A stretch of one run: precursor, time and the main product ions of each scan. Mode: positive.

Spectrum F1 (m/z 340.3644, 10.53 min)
33-100%: [135.111 / 254.945 / 313.215 / 338.188 / 338.294 / 338.339]

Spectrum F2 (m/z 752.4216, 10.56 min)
33-100%: [709.376 / 710.381 / 711.380]
8-33%: [226.957 / 279.162 / 327.034 / 566.895 / 712.385 / 713.386 / 748.842 / 749.552]
0-8%: [76.989 / 174.950 / 216.932 / 270.040 / 287.179 / 306.893 / 320.257 / 379.201 / 385.897 / 404.179 / 407.282 / 416.264 / 447.915 / 477.112 / 494.301 / 504.360 / 532.931 / 535.377 / 617.337 / 617.382 / 621.362 / 693.350 / 711.488 / 749.488 / 750.392]

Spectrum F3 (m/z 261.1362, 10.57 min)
33-100%: [171.066 / 183.120 / 209.168 / 216.889 / 226.765 / 259.078 / 259.119 / 259.287]

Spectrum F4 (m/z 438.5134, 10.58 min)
33-100%: [179.110 / 213.031 / 279.195 / 299.147 / 311.917 / 351.168 / 371.125 / 371.161 / 393.202]
8-33%: [164.913 / 301.102 / 358.140]

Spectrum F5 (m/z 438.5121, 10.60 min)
33-100%: [52.001 / 153.092 / 155.034 / 158.959 / 184.888 / 187.956 / 198.092 / 214.264 / 215.259 / 226.956 / 244.138 / 246.948 / 272.833 / 277.140 / 306.903 / 321.861 / 363.944 / 367.953 / 369.191 / 370.680 / 371.162 / 374.869 / 379.201 / 422.405 / 429.511 / 435.243 / 435.348 / 436.340]
8-33%: [185.892]

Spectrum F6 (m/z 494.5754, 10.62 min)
33-100%: [226.952 / 362.925]
8-33%: [158.964 / 235.133 / 291.832 / 380.815 / 430.915 / 453.780 / 486.346 / 492.406 / 492.548]
0-8%: [242.283 / 270.318 / 292.982 / 316.113 / 388.847 / 401.048 / 453.341 / 462.466 / 462.813 / 477.837 / 491.243 / 491.378 / 491.481 / 492.306 / 492.379]

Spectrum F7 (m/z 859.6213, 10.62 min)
33-100%: [441.296 / 442.303]
8-33%: [226.948 / 438.500 / 443.302]
0-8%: [146.097 / 153.058 / 184.888 / 294.934 / 320.854 / 360.996 / 362.925 / 379.949 / 386.244 / 388.856 / 413.191 / 416.271 / 436.219 / 439.501 / 440.875 / 444.044 / 469.124 / 469.926 / 483.322 / 494.579 / 511.402 / 521.161 / 521.374 / 556.874 / 587.270 / 732.487 / 746.679 / 787.845 / 796.777 / 824.043 / 857.602]

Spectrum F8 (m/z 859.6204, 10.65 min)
33-100%: [441.296]
8-33%: [226.952 / 438.507 / 442.299 / 443.312]
0-8%: [157.035 / 158.963 / 252.879 / 265.960 / 298.135 / 307.908 / 316.156 / 320.861 / 431.915 / 439.151 / 439.242 / 459.236 / 494.566 / 552.360 / 787.762 / 838.556]

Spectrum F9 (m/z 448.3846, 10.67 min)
33-100%: [125.106 / 127.146 / 149.056 / 165.090 / 173.023 / 173.135 / 184.891 / 190.983 / 205.115 / 209.038 / 226.952 / 244.895 / 249.209 / 252.753 / 259.037 / 264.925 / 291.166 / 318.283 / 322.129 / 393.344 / 393.375 / 394.362 / 411.363 / 412.366 / 429.379 / 445.243 / 446.251 / 446.307]
8-33%: [159.967 / 168.093 / 243.940 / 293.071 / 318.879 / 428.126 / 445.292 / 446.787]

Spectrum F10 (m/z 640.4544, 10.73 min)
33-100%: [136.110 / 159.120 / 161.054 / 181.985 / 185.135 / 214.160 / 223.135 / 226.957 / 249.140 / 256.233 / 273.198 / 283.265 / 284.270 / 311.292 / 349.209 / 354.912 / 355.144 / 371.164 / 383.235 / 385.209 / 389.235 / 393.278 / 403.175 / 432.946 / 434.936 / 457.337 / 457.413 / 542.387 / 543.319 / 544.340 / 570.321 / 573.101 / 594.431 / 604.356 / 637.975 / 638.599]

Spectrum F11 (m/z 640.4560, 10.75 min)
33-100%: [132.038 / 158.964 / 197.980 / 209.110 / 221.079 / 236.904 / 262.147 / 265.111 / 283.263 / 284.261 / 287.149 / 291.261 / 317.212 / 319.186 / 337.242 / 338.232 / 352.310 / 358.271 / 365.948 / 384.288 / 385.189 / 475.390 / 506.311 / 537.485 / 570.958 / 571.957 / 582.544 / 599.454 / 606.687 / 611.417 / 614.650 / 637.376 / 637.517 / 638.326 / 638.477 / 638.633]

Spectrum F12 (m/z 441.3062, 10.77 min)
33-100%: [438.503 / 439.507]
0-8%: [242.280 / 371.164]

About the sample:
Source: Cyanobacteria
MS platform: maXis
Preparation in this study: Cyanobacterial extracts fractionated in 96-well plates, analyzed by LC-ESI-qToF MS/MS on a maXis instrument.
Method: LC-ESI-qToF MS/MS, maXis
Data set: Cyanobacteria
Repository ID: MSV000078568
